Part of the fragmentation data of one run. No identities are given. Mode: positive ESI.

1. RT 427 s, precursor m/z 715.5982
Strong (> 30 %): 360.2855 / 378.2948 / 361.2887. Medium (10–30 %): 276.1931. Weak (≤ 10 %): 379.3026 / 362.2961 / 358.1442 / 322.3185 / 363.2106 / 356.1442 / 399.1819 / 672.6554 / 380.2987 / 658.2891.

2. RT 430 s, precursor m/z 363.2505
Strong (> 30 %): 363.2491. Medium (10–30 %): 361.2350 / 158.9666 / 267.0181 / 361.1453 / 135.1105 / 198.1258. Weak (≤ 10 %): 315.2246 / 242.2051 / 263.1682 / 298.1671 / 304.2606 / 95.0466 / 200.0073.

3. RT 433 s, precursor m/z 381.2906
Strong (> 30 %): 381.2894 / 255.1469 / 213.0999 / 339.2383. Medium (10–30 %): 256.1497 / 297.1952 / 276.1901 / 340.2473 / 136.1119 / 379.3093. Weak (≤ 10 %): 277.1947 / 207.1037 / 214.1015 / 378.2953.

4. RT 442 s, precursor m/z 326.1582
Strong (> 30 %): 326.1572. Weak (≤ 10 %): 286.3096 / 324.2686 / 186.2296 / 147.1155 / 175.1464 / 199.1416 / 279.2414 / 200.1344 / 185.1447 / 286.0812 / 287.1933 / 207.1441 / 265.2683.

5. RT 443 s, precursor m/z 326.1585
Strong (> 30 %): 326.1581. Weak (≤ 10 %): 119.0844 / 287.3088 / 290.0402 / 222.1280 / 286.3037 / 96.9971 / 223.1814 / 139.1508 / 163.1217 / 244.1515 / 279.1747 / 324.3508 / 250.2128.

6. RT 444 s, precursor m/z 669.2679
Strong (> 30 %): 366.0949 / 368.0947 / 172.1137 / 367.1003. Medium (10–30 %): 116.0518 / 173.1177 / 370.0942. Weak (≤ 10 %): 369.0963 / 326.1610 / 268.0230 / 520.2316 / 79.0592 / 300.0469 / 286.0291.

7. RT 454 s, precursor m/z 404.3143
Strong (> 30 %): 404.3109 / 276.1929 / 316.2245 / 386.3021 / 264.1908. Medium (10–30 %): 402.2981 / 250.1711 / 387.3036 / 387.2446 / 234.1795. Weak (≤ 10 %): 275.2195 / 321.2410 / 151.0960 / 235.1901.

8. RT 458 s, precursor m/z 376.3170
Strong (> 30 %): 376.3189. Weak (≤ 10 %): 221.1199 / 244.2171 / 267.1878 / 202.0990 / 325.0829 / 222.9141 / 331.2340 / 147.0769 / 172.8570 / 234.0695 / 337.2089 / 233.1203 / 279.1916.

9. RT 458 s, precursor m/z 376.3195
Strong (> 30 %): 376.3185. Weak (≤ 10 %): 374.3075 / 172.1092 / 267.2461 / 258.1536 / 356.3133 / 359.2935 / 337.8594 / 314.1798 / 359.2446 / 201.0896 / 358.2396 / 189.1637 / 206.1540.

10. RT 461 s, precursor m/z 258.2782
Strong (> 30 %): 258.2765. Medium (10–30 %): 107.9706. Weak (≤ 10 %): 256.2628 / 189.1588 / 229.1407 / 213.1683 / 181.0882 / 206.0137 / 175.1487 / 200.0327 / 133.0671 / 99.9935 / 133.0992 / 171.0531.

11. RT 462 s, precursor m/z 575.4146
Strong (> 30 %): 575.4136. Medium (10–30 %): 548.3251 / 288.9190. Weak (≤ 10 %): 369.2437 / 518.9971 / 198.0866 / 150.0972 / 392.2250 / 466.3370 / 572.2385 / 529.9642 / 153.0525 / 562.9160 / 199.0374.

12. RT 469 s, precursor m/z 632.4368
Strong (> 30 %): 311.2538 / 196.1093. Medium (10–30 %): 312.2576 / 260.0749 / 344.1689. Weak (≤ 10 %): 212.1497 / 334.8550 / 273.0659 / 599.2421 / 310.0290 / 344.1369 / 345.2433 / 111.0848 / 261.0930.

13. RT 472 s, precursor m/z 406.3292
Strong (> 30 %): 406.3257. Medium (10–30 %): 263.2188 / 388.3202 / 278.2114 / 292.2228 / 220.1649 / 304.2206 / 295.2098 / 262.2140 / 248.2008 / 293.2314 / 318.2363 / 206.1457 / 389.3164.

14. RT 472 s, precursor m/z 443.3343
Strong (> 30 %): 443.3343. Medium (10–30 %): 339.2076 / 338.2084 / 440.3157. Weak (≤ 10 %): 365.2726 / 441.3254 / 441.2385 / 311.2367 / 394.4274 / 235.1297 / 323.2364 / 394.2337 / 185.0793 / 284.8228.

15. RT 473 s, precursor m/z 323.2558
Strong (> 30 %): 323.2552. Medium (10–30 %): 307.2617. Weak (≤ 10 %): 109.1000 / 251.2052 / 155.1105 / 124.0148 / 280.1528 / 310.2263 / 110.1029 / 151.1035 / 161.1295 / 259.2403 / 245.2315 / 257.1905.

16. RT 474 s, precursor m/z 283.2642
Strong (> 30 %): 219.2102 / 283.2675 / 237.2205 / 163.1485 / 109.1029 / 95.0854 / 241.2240 / 148.1309 / 220.2183. Medium (10–30 %): 176.0982 / 135.0582 / 201.1799 / 122.1027 / 121.0992.

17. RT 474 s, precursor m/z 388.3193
Strong (> 30 %): 262.1762. Medium (10–30 %): 374.3017. Weak (≤ 10 %): 250.1739 / 221.1687 / 192.1384 / 388.3174 / 220.1662 / 256.1824 / 196.1109 / 151.0570 / 136.0732 / 238.1733 / 286.2085 / 207.0376.

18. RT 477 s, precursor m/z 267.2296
Strong (> 30 %): 200.2000 / 267.2304 / 91.9557 / 234.1608 / 176.0986 / 98.9844 / 136.9456 / 251.7171. Medium (10–30 %): 155.0464 / 207.0553 / 74.9567 / 229.2121 / 265.1782.

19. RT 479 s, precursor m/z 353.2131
Strong (> 30 %): 353.2114 / 335.2939. Medium (10–30 %): 210.1817 / 336.2956 / 331.2982 / 195.1752. Weak (≤ 10 %): 142.1596 / 141.1237 / 265.2212 / 317.2838 / 351.3403 / 313.2888 / 135.1173 / 332.3100.

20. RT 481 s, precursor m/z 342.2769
Strong (> 30 %): 342.2750. Medium (10–30 %): 273.1797. Weak (≤ 10 %): 290.6807 / 196.1119 / 277.1923 / 196.1498 / 303.1851 / 332.7127 / 289.1996 / 299.2298 / 308.2346 / 260.0725 / 197.1187 / 139.1341.

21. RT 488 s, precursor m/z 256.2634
Strong (> 30 %): 256.2627. Weak (≤ 10 %): 254.1150 / 93.0737 / 147.0523 / 162.1366 / 237.1791 / 232.2209 / 194.0536 / 127.1194 / 109.0985 / 148.0775 / 176.1048 / 213.9214 / 100.0770.

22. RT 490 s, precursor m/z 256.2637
Strong (> 30 %): 256.2614. Weak (≤ 10 %): 215.8825 / 102.0863 / 105.0701 / 169.9901 / 221.2260 / 201.1660 / 232.0939 / 244.1326 / 115.0978 / 144.0079 / 254.1161 / 202.1213.

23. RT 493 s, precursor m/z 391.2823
Strong (> 30 %): 391.2791 / 262.1778 / 373.2712. Medium (10–30 %): 177.1235 / 250.1726 / 263.1813 / 149.0911 / 374.3007 / 289.1697 / 237.1492 / 262.2256 / 389.2652 / 389.2951 / 369.2774.

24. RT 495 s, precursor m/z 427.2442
Strong (> 30 %): 427.2444. Medium (10–30 %): 349.2693 / 315.1572 / 174.1483 / 424.3382 / 425.2281 / 301.1095 / 318.2657 / 393.3218 / 193.1012 / 378.2903 / 204.0899 / 317.1377 / 158.9622.

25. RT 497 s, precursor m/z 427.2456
Strong (> 30 %): 427.2452. Weak (≤ 10 %): 425.2873 / 254.1708 / 102.9653 / 189.0135 / 220.1322 / 150.1367 / 202.9916 / 264.2130 / 349.2773 / 176.0064 / 284.2599 / 122.0966 / 254.1962.

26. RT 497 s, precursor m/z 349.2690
Strong (> 30 %): 349.2713 / 347.2552. Medium (10–30 %): 347.1834 / 309.1506 / 327.1630 / 311.1526 / 170.9921 / 333.2794 / 305.1184 / 335.2954 / 307.1571 / 237.1173. Weak (≤ 10 %): 151.0331 / 193.0835.

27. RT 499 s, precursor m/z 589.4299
Strong (> 30 %): 589.4265. Weak (≤ 10 %): 532.2863 / 293.1794 / 534.7413 / 555.3630 / 145.0994 / 587.3561 / 382.7521 / 97.9010 / 243.9340 / 318.1686 / 587.5579 / 443.0137 / 181.1635.

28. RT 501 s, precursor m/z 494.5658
Strong (> 30 %): 494.5645. Weak (≤ 10 %): 288.9146 / 238.9114 / 458.3080 / 210.1136 / 452.3286 / 377.2963 / 93.0719 / 263.1264 / 368.7966 / 290.9391 / 289.1748 / 350.1632 / 415.2958.

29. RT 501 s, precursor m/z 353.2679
Strong (> 30 %): 353.2643 / 333.2749. Medium (10–30 %): 313.2895 / 190.9979 / 235.1635 / 315.2723 / 335.2925 / 336.2986 / 331.2999 / 152.9937 / 194.1620 / 312.0137. Weak (≤ 10 %): 184.1411 / 203.0251.

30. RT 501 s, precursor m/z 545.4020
Strong (> 30 %): 545.3987. Weak (≤ 10 %): 543.3638 / 311.1870 / 511.3273 / 472.9843 / 399.2216 / 159.0972 / 340.9983 / 375.1767 / 389.9777 / 502.3200 / 293.1909 / 299.1924 / 542.3584.

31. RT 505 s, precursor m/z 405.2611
Strong (> 30 %): 405.2601. Medium (10–30 %): 325.2743 / 326.2720. Weak (≤ 10 %): 333.9774 / 276.1841 / 182.1396 / 255.1259 / 391.3030 / 293.1838 / 308.1509 / 188.0263 / 281.1726 / 250.1736 / 278.2073.

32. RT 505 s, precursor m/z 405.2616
Strong (> 30 %): 405.2595. Medium (10–30 %): 325.2703. Weak (≤ 10 %): 149.0255 / 123.1167 / 337.2177 / 237.1274 / 274.8978 / 187.0780 / 377.2656 / 138.9677 / 122.0567 / 231.2065 / 290.2098 / 205.1122.

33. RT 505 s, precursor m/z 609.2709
Strong (> 30 %): 609.2690. Medium (10–30 %): 325.2711 / 531.2436 / 550.2556 / 591.2569 / 559.2316 / 326.2765 / 551.2582 / 476.2086. Weak (≤ 10 %): 515.2369 / 521.2310 / 526.2690 / 549.2583 / 477.2318.

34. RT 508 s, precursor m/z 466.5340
Strong (> 30 %): 466.5303. Medium (10–30 %): 287.1933. Weak (≤ 10 %): 423.3782 / 428.7190 / 447.3135 / 187.1459 / 343.1223 / 214.2596 / 313.2806 / 428.2617 / 463.3142 / 356.3582 / 422.7764 / 464.2325.

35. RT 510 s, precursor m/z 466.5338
Strong (> 30 %): 466.5336. Weak (≤ 10 %): 242.2905 / 464.3043 / 405.2480 / 443.2690 / 120.0704 / 268.1481 / 255.1739 / 362.2401 / 336.1968 / 424.3413 / 448.4426 / 349.2068 / 363.2220.

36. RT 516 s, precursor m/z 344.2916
Strong (> 30 %): 344.2900. Medium (10–30 %): 91.0552. Weak (≤ 10 %): 83.9043 / 259.7793 / 301.2202 / 285.2030 / 335.1830 / 256.1191 / 306.2744 / 203.1807 / 260.0737 / 299.1924 / 330.0718 / 190.1312.

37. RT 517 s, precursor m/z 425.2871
Strong (> 30 %): 425.2874. Weak (≤ 10 %): 287.1962 / 293.1317 / 315.1542 / 423.2727 / 383.1746 / 387.6583 / 339.2291 / 402.1913 / 423.7752 / 253.1589 / 301.1768 / 179.1837 / 203.1755.

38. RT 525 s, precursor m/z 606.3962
Strong (> 30 %): 604.4224 / 606.3966 / 603.4038 / 591.2645 / 531.2352 / 532.2584 / 577.2612. Medium (10–30 %): 277.1728 / 559.2318 / 515.2415 / 169.0934 / 318.2783 / 313.2031 / 479.2250.

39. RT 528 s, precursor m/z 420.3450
Strong (> 30 %): 420.3450 / 290.2064. Medium (10–30 %): 402.3311 / 306.2421. Weak (≤ 10 %): 403.3394 / 107.0872 / 264.2011 / 278.2058 / 289.1942 / 124.0370 / 165.0700 / 235.1726 / 181.1283 / 192.1383.

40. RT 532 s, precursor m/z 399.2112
Strong (> 30 %): 399.2097. Weak (≤ 10 %): 156.1373 / 287.1659 / 100.0752 / 380.3915 / 365.4328 / 282.2391 / 364.3564 / 268.2588 / 383.3251 / 237.1793 / 351.7702 / 95.0311 / 130.1558.

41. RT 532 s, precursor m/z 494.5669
Strong (> 30 %): 494.5644. Weak (≤ 10 %): 451.3151 / 288.9213 / 355.2243 / 229.9520 / 453.3111 / 242.2845 / 492.3549 / 356.2379 / 452.2269 / 491.3087 / 380.9197 / 373.2091 / 492.2709.

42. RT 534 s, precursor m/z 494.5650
Strong (> 30 %): 494.5648. Medium (10–30 %): 451.3180. Weak (≤ 10 %): 452.3132 / 271.3170 / 133.0833 / 118.1176 / 220.9332 / 426.2910 / 277.2888 / 337.1682 / 167.0215 / 453.3166 / 260.0745 / 478.3106.

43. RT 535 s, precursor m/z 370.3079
Strong (> 30 %): 370.3057. Medium (10–30 %): 245.0666 / 350.2898. Weak (≤ 10 %): 169.1012 / 176.0772 / 243.1106 / 301.1683 / 368.3786 / 213.0522 / 270.3165 / 271.2467 / 351.2720 / 105.0640 / 222.1863.

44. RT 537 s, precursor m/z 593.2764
Strong (> 30 %): 593.2730. Weak (≤ 10 %): 533.2509 / 534.2588 / 460.2270 / 591.2610 / 461.2286 / 477.2652 / 505.2161 / 591.4027 / 448.2195 / 263.1300 / 433.2394 / 462.2367 / 565.2625.

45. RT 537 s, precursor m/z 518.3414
Strong (> 30 %): 515.3834 / 518.3388 / 516.3952 / 481.2860. Medium (10–30 %): 451.2994 / 483.4466 / 251.1985 / 480.4665 / 477.3311 / 253.0062 / 271.3051 / 507.8341 / 133.0852 / 164.0734.

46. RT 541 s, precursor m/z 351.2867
Strong (> 30 %): 351.2848. Medium (10–30 %): 349.1854 / 331.3031 / 311.2929 / 313.2891. Weak (≤ 10 %): 293.2844 / 333.2703 / 269.2773 / 330.9261 / 127.0906 / 213.1455 / 221.2396 / 348.2815 / 316.1411.

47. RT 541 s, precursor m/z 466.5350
Strong (> 30 %): 466.5323. Medium (10–30 %): 464.3237. Weak (≤ 10 %): 243.1295 / 237.0908 / 438.7384 / 177.0878 / 265.9528 / 195.1203 / 242.2799 / 425.4864 / 295.2662 / 362.2859 / 311.1602 / 399.2698.

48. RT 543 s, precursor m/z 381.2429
Strong (> 30 %): 381.2438. Medium (10–30 %): 243.9351 / 361.2902. Weak (≤ 10 %): 133.1039 / 227.1297 / 143.9961 / 331.7554 / 113.1227 / 122.0963 / 336.8942 / 304.1845 / 301.7594 / 125.1346 / 301.2051.

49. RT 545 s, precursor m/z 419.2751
Strong (> 30 %): 419.2747. Medium (10–30 %): 331.2134 / 154.0836 / 137.0573 / 318.2393 / 259.2026. Weak (≤ 10 %): 405.0930 / 320.3020 / 335.2594 / 134.0494 / 183.0947 / 387.2538 / 195.1172 / 207.0980.

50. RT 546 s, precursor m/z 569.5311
Strong (> 30 %): 569.5308. Medium (10–30 %): 551.5189 / 301.2105 / 317.1848 / 552.5234 / 317.2484 / 318.1828 / 567.3952 / 101.0406 / 292.7143 / 113.0783. Weak (≤ 10 %): 429.3626 / 233.1658 / 518.3633.

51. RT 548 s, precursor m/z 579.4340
Strong (> 30 %): 301.2095 / 579.4289. Medium (10–30 %): 302.2123. Weak (≤ 10 %): 499.4085 / 500.3337 / 577.3730 / 576.3425 / 242.1496 / 301.1646 / 371.2125 / 117.9490 / 208.1391 / 218.0639 / 250.0680.

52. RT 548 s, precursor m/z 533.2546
Strong (> 30 %): 533.2538 / 515.2444. Medium (10–30 %): 516.2484 / 531.3918 / 119.0816 / 487.2504 / 471.1832 / 500.2185 / 471.2589 / 279.2236 / 458.2490 / 519.2320 / 472.1882 / 517.3434.

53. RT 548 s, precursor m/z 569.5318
Strong (> 30 %): 569.5292. Medium (10–30 %): 301.2088 / 551.5145 / 553.5266 / 317.2528 / 317.1860. Weak (≤ 10 %): 313.1801 / 207.0972 / 552.5235 / 199.1948 / 567.3316 / 127.0994 / 529.1541 / 115.0537.

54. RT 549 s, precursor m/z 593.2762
Strong (> 30 %): 593.2741 / 533.2516. Medium (10–30 %): 591.5148 / 313.2050 / 551.4340 / 461.2393 / 295.1956 / 460.2424. Weak (≤ 10 %): 331.2086 / 462.2391 / 576.2696 / 492.2447 / 534.2498 / 591.3406.

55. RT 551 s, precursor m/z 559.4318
Strong (> 30 %): 301.2114 / 559.4298. Medium (10–30 %): 302.2131. Weak (≤ 10 %): 557.3738 / 342.2384 / 270.9948 / 443.1855 / 250.0682 / 258.1620 / 320.7514 / 385.1741 / 405.7869 / 151.0721 / 541.4036.

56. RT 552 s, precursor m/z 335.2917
Strong (> 30 %): 335.2910. Medium (10–30 %): 294.2351. Weak (≤ 10 %): 285.2288 / 295.1873 / 313.2076 / 281.1442 / 276.2200 / 303.2423 / 234.0484 / 333.2786 / 333.1353 / 333.2051 / 128.9893 / 257.2474.

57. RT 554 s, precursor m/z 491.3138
Strong (> 30 %): 491.3105 / 451.3095 / 489.3336 / 469.3769 / 310.1883 / 217.0804 / 233.9018 / 275.1388 / 111.0848 / 271.1453 / 135.0445 / 399.8106. Medium (10–30 %): 223.1428 / 191.1233.

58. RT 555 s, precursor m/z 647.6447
Strong (> 30 %): 324.3249. Medium (10–30 %): 325.3269 / 327.2288. Weak (≤ 10 %): 326.3332 / 604.4659 / 156.1372 / 329.2219 / 320.1551 / 328.2331 / 325.3653 / 452.3235 / 254.1125 / 302.2119 / 593.2679.

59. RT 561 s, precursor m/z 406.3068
Strong (> 30 %): 406.3061. Weak (≤ 10 %): 404.3124 / 404.2328 / 403.3203 / 334.0911 / 380.2913 / 105.0703 / 308.1692 / 301.0790 / 206.0799 / 118.9673 / 371.3280 / 187.7867 / 366.1606.

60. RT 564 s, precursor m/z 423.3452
Strong (> 30 %): 423.3441. Medium (10–30 %): 241.1968 / 421.3089 / 365.3154 / 109.8882 / 402.2781 / 123.1205 / 149.1351 / 231.2036. Weak (≤ 10 %): 211.0092 / 295.1902 / 367.3039 / 187.1465 / 346.3313.

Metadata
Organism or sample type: Cyanobacteria
Instrument: maXis
Preparation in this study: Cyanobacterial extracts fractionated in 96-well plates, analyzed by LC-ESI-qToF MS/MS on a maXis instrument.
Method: LC-ESI-qToF MS/MS, maXis
Data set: Cyanobacteria
Accession: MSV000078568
